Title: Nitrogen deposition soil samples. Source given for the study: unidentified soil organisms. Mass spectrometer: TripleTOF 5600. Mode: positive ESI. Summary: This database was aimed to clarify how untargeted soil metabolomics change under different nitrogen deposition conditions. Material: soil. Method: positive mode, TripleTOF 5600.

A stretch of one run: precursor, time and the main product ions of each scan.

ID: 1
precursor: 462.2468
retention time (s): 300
Peak m/z;rel_int
119.0521;17
133.0695;12
153.0161;166
175.1112;28
179.0355;130
185.0619;29
201.0496;19
201.1220;67
211.0827;15
227.1072;32
231.1786;104
255.0621;42
255.0715;38
266.1229;26
267.0702;77
279.0622;26
297.0739;18
335.1278;373
341.0224;19
353.1394;1000
409.2025;286

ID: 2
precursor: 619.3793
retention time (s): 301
Peak m/z;rel_int
177.0581;107
245.1244;252
306.2617;844
307.2682;282
395.1642;320
619.3865;1000

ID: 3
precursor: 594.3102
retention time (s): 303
Peak m/z;rel_int
46.0681;222
137.0607;85
155.0659;241
173.0757;32
179.1032;32
241.1068;150
259.1199;156
345.1572;45
377.1779;282
445.1953;102
457.1869;207
463.2110;234
549.2234;57
549.2499;170
594.3085;1000

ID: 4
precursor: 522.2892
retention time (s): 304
Peak m/z;rel_int
46.0680;186
83.0510;100
155.0620;137
273.1327;91
305.1451;192
313.2227;49
370.1067;158
391.2054;54
469.2568;178
487.2487;61
522.2831;1000

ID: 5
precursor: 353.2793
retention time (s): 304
Peak m/z;rel_int
46.0707;197
79.0553;86
83.0504;264
107.0503;400
109.0602;202
123.0461;322
163.0377;370
175.0482;511
201.0580;411
231.1006;294
243.1062;452
267.0579;316
267.0752;158
282.0572;162
285.0767;980
297.0787;1000

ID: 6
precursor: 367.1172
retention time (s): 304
Peak m/z;rel_int
71.0494;40
137.0665;500
217.0517;70
231.0644;791
236.1122;219
367.1129;1000

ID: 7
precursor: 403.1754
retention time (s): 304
Peak m/z;rel_int
107.0488;88
131.0511;24
137.0581;1000
149.0681;26
165.0525;82
171.1402;55
177.0572;113
181.0650;86
193.0489;221
261.1165;34
329.1089;192
340.2805;39
385.1679;705

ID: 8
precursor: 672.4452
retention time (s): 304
Peak m/z;rel_int
72.0842;62
86.0983;90
110.0737;25
185.1628;197
199.1459;102
199.1848;171
213.1624;141
350.2098;181
576.4117;116
654.4254;247
654.4461;495
672.4371;1000

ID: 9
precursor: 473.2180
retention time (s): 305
Peak m/z;rel_int
86.0969;56
97.1018;30
121.1059;100
163.0426;39
203.0657;43
203.1068;259
207.0705;44
219.1052;90
221.1053;135
221.1223;405
227.0613;137
279.0892;101
399.1451;574
399.1640;121
437.2707;253
455.2023;1000
455.2801;129
473.2119;296

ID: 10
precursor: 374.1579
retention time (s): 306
Peak m/z;rel_int
67.0548;176
73.0524;221
79.0534;281
83.0524;183
91.0567;301
93.0726;305
98.9855;186
107.0513;431
111.0443;151
115.0417;154
117.0661;186
121.0648;411
131.0503;246
133.0653;315
135.0801;351
173.0796;227
174.0831;227
174.9996;152
189.0723;158
207.0659;1000
221.0812;171
268.9959;330
270.0026;566
275.2141;191
327.1248;156
356.1663;217
358.0715;163
374.1585;278

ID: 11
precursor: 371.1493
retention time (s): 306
Peak m/z;rel_int
45.0199;109
73.0476;390
95.0470;94
107.0515;100
123.0408;93
135.0468;140
149.0600;169
175.0354;255
185.0625;148
205.0495;285
231.0942;147
233.1224;193
248.9906;95
250.9650;315
261.1122;583
266.9981;1000
281.0474;271
283.0456;102
283.0613;284
287.0987;82
297.0797;166
311.0928;85
315.0846;339
326.1203;87
341.1291;89
353.1314;465
355.0665;813
371.1519;151

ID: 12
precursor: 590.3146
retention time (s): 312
Peak m/z;rel_int
46.0668;37
85.0673;203
251.2021;826
304.2491;96
562.4055;521
590.3221;1000

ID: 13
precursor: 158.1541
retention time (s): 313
Peak m/z;rel_int
41.0415;237
41.0477;37
46.0287;47
46.0317;141
46.0350;24
57.0722;210
102.0909;770
158.1515;1000

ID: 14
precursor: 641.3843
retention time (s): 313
Peak m/z;rel_int
86.1001;194
185.1297;99
215.1415;24
243.1303;176
268.1707;158
286.1784;82
326.1676;233
353.2315;167
354.2179;61
354.2459;91
355.1130;91
355.1542;152
355.2288;30
355.2434;91
369.1618;31
397.2180;96
409.2506;391
510.3239;328
552.3507;341
595.3743;39
605.3726;119
613.4007;200
623.3300;161
623.3763;241
623.4040;201
641.3795;1000

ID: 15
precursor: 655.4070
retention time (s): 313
Peak m/z;rel_int
211.0611;104
289.1501;122
307.1556;18
308.1738;18
325.1640;240
326.1613;37
331.1848;84
333.1739;19
351.1810;67
369.1230;217
369.1973;1000
411.2547;62
617.3986;127
655.4139;656

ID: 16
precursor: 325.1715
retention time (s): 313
Peak m/z;rel_int
54.9924;13
71.9499;22
72.9592;15
80.9991;32
97.9666;26
98.9750;35
104.9995;18
110.9687;46
110.9783;23
119.0172;91
121.0351;49
137.0243;31
139.0313;52
140.0115;10
153.0625;33
159.0081;33
161.0549;45
165.0579;11
207.0705;13
287.1146;30
289.1449;435
307.1540;1000

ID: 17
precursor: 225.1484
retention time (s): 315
Peak m/z;rel_int
43.0567;12
67.0537;29
69.0742;119
77.0404;31
79.0534;79
80.0675;32
81.0684;112
85.0646;66
105.0680;165
107.0853;37
121.1020;79
123.1201;40
135.0816;31
177.0827;71
195.1005;286
209.0315;52
225.1459;1000

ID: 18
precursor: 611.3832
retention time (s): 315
Peak m/z;rel_int
73.0497;15
266.9929;22
281.0513;30
289.1519;222
307.1599;447
325.1663;1000
343.1792;76
355.0620;13
355.0798;17
356.0919;92
551.1751;31
575.3683;75
593.3459;33
611.3825;507

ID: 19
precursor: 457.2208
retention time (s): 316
Peak m/z;rel_int
41.0445;42
93.0686;84
95.0862;74
137.0986;25
151.0786;80
165.0557;265
167.0728;197
175.0425;115
175.0742;58
205.0873;498
221.1220;32
249.1309;34
307.1587;172
313.1226;115
323.0945;195
325.0685;216
325.1644;78
353.0874;41
365.1425;125
371.1466;84
383.1514;1000
383.1773;85
411.2600;44
439.2576;182

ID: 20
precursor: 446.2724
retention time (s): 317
Peak m/z;rel_int
46.0704;145
67.0556;19
69.0350;20
105.0701;109
107.0842;37
119.0847;90
124.0432;53
378.2429;138
393.2613;47
411.2501;600
429.1115;147
429.1466;147
446.2673;1000

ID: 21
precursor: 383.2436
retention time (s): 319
Peak m/z;rel_int
67.0581;96
79.0570;130
109.1010;61
205.0550;42
383.2453;1000

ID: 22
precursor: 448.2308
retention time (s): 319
Peak m/z;rel_int
46.0691;219
69.0335;89
77.0387;47
91.0580;514
93.0726;389
105.0679;276
119.0486;616
155.0742;268
271.0554;266
283.1165;634
313.0675;1000
331.0938;98
369.1371;310
407.1529;217

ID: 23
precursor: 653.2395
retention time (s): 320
Peak m/z;rel_int
69.0347;135
70.0378;41
87.0427;32
155.0704;196
156.0728;70
173.0812;60
174.0841;27
217.1150;39
242.1113;50
259.1173;73
260.1211;28
285.0885;35
345.1572;74
346.1588;115
351.1254;22
377.1819;29
378.1775;57
432.1961;83
447.1434;25
464.2212;67
503.1516;30
503.1799;33
549.2693;76
550.2556;24
584.1728;28
597.1621;50
636.2983;160
653.2380;1000

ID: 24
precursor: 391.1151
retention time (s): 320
Peak m/z;rel_int
71.0869;38
80.0498;41
83.0484;52
105.0704;104
107.0546;89
107.0926;24
112.0429;36
121.0289;94
133.0636;184
139.0380;27
147.0824;42
149.0233;893
161.0576;14
163.0426;15
164.0830;15
167.0363;15
181.0818;177
189.0256;31
200.0498;16
345.1244;42
374.1898;44
391.1110;1000

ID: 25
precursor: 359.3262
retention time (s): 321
Peak m/z;rel_int
67.0568;55
80.0486;238
81.0688;180
95.0813;195
253.0331;212
278.2428;1000
279.2285;223
279.2403;111
296.2581;115

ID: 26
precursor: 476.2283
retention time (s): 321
Peak m/z;rel_int
153.0212;373
217.1226;425
241.1600;85
285.0833;139
367.1246;447
369.1342;1000
385.1300;54
385.1458;269
423.1785;339
423.1983;169
441.1812;115

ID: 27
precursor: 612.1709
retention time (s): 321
Peak m/z;rel_int
73.0477;38
147.0632;54
149.0240;163
193.0459;405
221.0839;75
223.0819;27
237.0778;252
266.9984;39
268.9970;117
281.0505;120
283.0475;125
334.2344;255
341.0477;33
341.0730;33
355.0702;258
356.0746;67
357.0684;315
385.0865;443
385.1144;88
402.9941;60
429.1181;363
460.0847;26
533.1014;34
534.1644;41
549.2831;42
577.1360;1000
577.3619;57
595.1138;29

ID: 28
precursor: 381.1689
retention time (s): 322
Peak m/z;rel_int
69.0721;69
153.0172;64
252.0444;50
266.0560;51
279.0552;104
295.0547;36
295.0924;463
307.0578;91
307.1295;73
310.0921;211
311.0774;37
311.0938;128
323.0885;196
325.1052;206
335.1315;76
351.0893;59
351.1175;68
381.1661;1000

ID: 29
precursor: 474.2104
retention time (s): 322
Peak m/z;rel_int
69.0701;113
105.0734;78
149.0258;37
153.0173;168
167.0345;59
173.0593;159
187.0453;62
187.1090;62
199.1070;43
251.0722;24
267.0641;347
279.0551;152
307.0594;120
313.0698;442
325.0565;164
325.0805;55
335.1270;111
363.1238;390
381.1272;1000
421.2873;62

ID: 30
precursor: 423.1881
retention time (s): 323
Peak m/z;rel_int
105.0372;306
119.0467;163
153.0141;461
157.1028;280
161.0621;378
171.0811;585
173.0850;785
215.1088;437
367.1070;286
367.1265;1000

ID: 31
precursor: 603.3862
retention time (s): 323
Peak m/z;rel_int
86.0963;102
199.1439;52
340.2274;745
439.2924;1000
439.3246;231
568.3308;262
586.3292;178
586.3531;444

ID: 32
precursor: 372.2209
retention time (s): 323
Peak m/z;rel_int
60.0457;33
60.0846;523
73.0490;864
74.0473;36
97.0656;42
105.0684;43
133.0882;389
134.0162;98
149.1298;206
213.0449;123
249.9969;67
250.9652;300
251.9716;401
262.1184;136
266.0284;206
267.0009;792
267.9945;1000
281.0536;141
354.1489;793
355.1097;318
356.0640;557
357.0640;80
364.1718;241

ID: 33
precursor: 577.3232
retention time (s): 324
Peak m/z;rel_int
199.1460;49
235.1486;213
263.1439;113
433.2934;217
560.3351;246
560.3719;821
577.3313;1000

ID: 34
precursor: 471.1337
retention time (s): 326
Peak m/z;rel_int
94.9817;41
98.9750;180
105.0683;42
124.9909;477
152.9856;21
177.0261;27
185.0113;216
201.0248;48
203.0347;36
203.1045;29
207.0291;29
219.0326;78
221.1160;46
231.0246;49
233.0441;21
235.0985;21
245.0478;177
263.0569;88
263.0771;55
275.0609;25
305.0774;116
351.0757;76
425.0893;32
425.1222;722
426.1243;28
435.1834;36
443.1385;25
471.1302;1000

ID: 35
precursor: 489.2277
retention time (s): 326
Peak m/z;rel_int
77.0392;24
79.0539;24
81.0347;24
83.0502;20
85.0284;22
91.0532;16
93.0716;17
103.0547;20
105.0703;1000
111.0457;22
119.0492;139
121.0649;30
143.0871;11
157.0956;18
185.0934;19
225.1234;12
229.0836;10
249.1112;127
293.1018;14
369.1674;15
383.1426;45
489.2282;94

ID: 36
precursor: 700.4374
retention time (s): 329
Peak m/z;rel_int
81.0725;21
105.0695;165
109.0999;20
121.0650;69
137.1346;20
147.0636;30
153.1266;36
161.1323;23
177.1741;33
196.1656;41
233.2283;26
243.2046;23
261.2205;133
267.1219;70
278.2478;280
279.2321;360
294.2443;67
295.2602;25
296.2269;55
296.2552;1000
296.2824;42
312.2595;22
313.2578;26
314.2704;89
387.1816;144
388.1947;39
409.1649;20
700.4426;58

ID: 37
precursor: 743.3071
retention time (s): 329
Peak m/z;rel_int
105.0690;46
121.0666;22
267.1211;40
294.2413;69
295.1205;24
311.2501;18
312.2509;34
339.1158;15
357.1375;31
357.2931;46
357.3151;48
381.1601;32
387.1800;182
388.1785;24
404.1974;20
409.1529;43
409.1683;31
432.2085;29
432.2375;173
467.1862;90
485.1707;18
553.2228;14
553.2432;19
557.2249;19
639.2671;20
649.2641;15
657.2830;31
743.3126;1000

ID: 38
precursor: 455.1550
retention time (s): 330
Peak m/z;rel_int
67.0543;56
69.0474;199
80.0527;230
82.9977;327
129.0052;78
139.0242;242
153.0035;42
215.0343;201
221.1183;153
231.0902;208
247.1145;215
259.0849;165
278.1017;114
306.0972;180
335.0936;1000
376.2405;66
376.2579;198
376.2734;199
455.1612;219

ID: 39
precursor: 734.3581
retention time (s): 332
Peak m/z;rel_int
105.0720;39
121.0656;25
155.0725;110
173.0807;243
227.1276;70
334.2344;42
345.1586;143
348.2080;43
373.1729;15
373.1902;52
385.9683;15
387.1793;296
517.2147;298
717.3281;1000
717.3658;21
717.4452;41
734.3487;418

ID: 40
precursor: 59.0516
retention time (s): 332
Peak m/z;rel_int
41.0397;41
41.0465;12
42.0113;12
42.0177;54
43.0209;1000
44.0279;18
59.0509;56

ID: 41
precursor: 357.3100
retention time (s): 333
Peak m/z;rel_int
46.0681;126
67.0559;162
73.0438;42
79.0532;88
93.0728;48
95.0850;253
109.0995;26
131.0836;85
147.0438;90
149.1321;30
163.1105;126
167.1068;64
179.1450;99
187.0793;135
201.0923;35
219.0992;345
219.1092;110
247.0923;194
259.2055;119
277.2142;1000
294.2487;677
295.2103;85
301.0818;43

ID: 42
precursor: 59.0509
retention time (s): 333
Peak m/z;rel_int
41.0381;35
42.0123;110
42.0199;49
43.0206;1000
44.0255;13
53.0076;40
59.0517;49

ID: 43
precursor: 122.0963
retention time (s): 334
Peak m/z;rel_int
41.0424;72
43.0556;23
44.0598;9
53.0392;25
65.0413;79
66.0447;23
77.0395;459
78.0366;87
78.0489;37
79.0547;490
81.0712;38
93.0599;14
94.0627;14
106.0660;445
107.0714;65
120.0821;100
122.0939;1000

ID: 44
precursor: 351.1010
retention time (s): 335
Peak m/z;rel_int
69.0722;29
105.0721;36
107.0494;145
107.0572;36
133.0688;20
181.0604;95
199.1152;100
224.0409;158
237.0520;231
252.0462;112
264.2255;29
265.0488;1000
280.0397;250
281.0284;118
281.0450;222
293.0265;30
293.0485;467
295.0605;663

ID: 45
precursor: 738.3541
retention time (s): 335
Peak m/z;rel_int
69.0350;212
155.0692;654
173.0810;72
241.1057;198
259.1165;162
291.1349;80
291.1497;13
327.1432;84
345.1440;266
345.1671;29
377.1851;113
431.1956;48
517.2236;124
549.2668;55
603.2703;38
635.2885;294
635.3205;59
721.3455;167
738.3511;1000

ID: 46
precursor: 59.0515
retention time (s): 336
Peak m/z;rel_int
41.0407;53
41.0463;20
42.0108;108
42.0399;28
43.0203;1000
44.0299;99
59.0487;103

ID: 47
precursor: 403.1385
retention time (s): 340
Peak m/z;rel_int
69.0376;59
73.0676;13
91.0582;58
119.0497;598
129.0520;52
137.0244;1000
137.0553;36
147.0645;19
158.0843;51
191.1035;28
193.0503;42
235.0980;640
265.1008;49
267.1266;281
329.0617;18
343.1724;75
345.2151;19
385.1432;79

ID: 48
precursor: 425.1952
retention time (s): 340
Peak m/z;rel_int
65.0407;22
81.0336;25
171.0807;72
199.0753;97
203.0830;39
220.0901;123
221.0834;41
231.0858;346
248.0930;196
263.1071;157
276.0796;46
277.0779;92
289.1064;141
290.0853;47
291.1005;716
292.0963;24
293.0811;212
308.1082;121
323.1273;1000

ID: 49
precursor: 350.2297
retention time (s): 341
Peak m/z;rel_int
60.0835;540
72.0842;295
105.0691;714
206.1133;1000

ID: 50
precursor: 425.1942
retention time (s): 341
Peak m/z;rel_int
57.0704;88
137.0566;45
199.0791;109
220.0900;157
231.0824;88
248.0858;274
249.0887;30
259.0744;62
260.0803;218
261.0903;125
263.0964;31
263.1060;94
276.0853;32
291.1017;739
292.1054;148
295.2039;33
305.1191;34
306.0908;135
308.1077;169
323.1268;1000
323.1505;104

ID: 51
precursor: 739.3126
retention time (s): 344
Peak m/z;rel_int
149.0630;105
659.4263;442
665.2072;1000
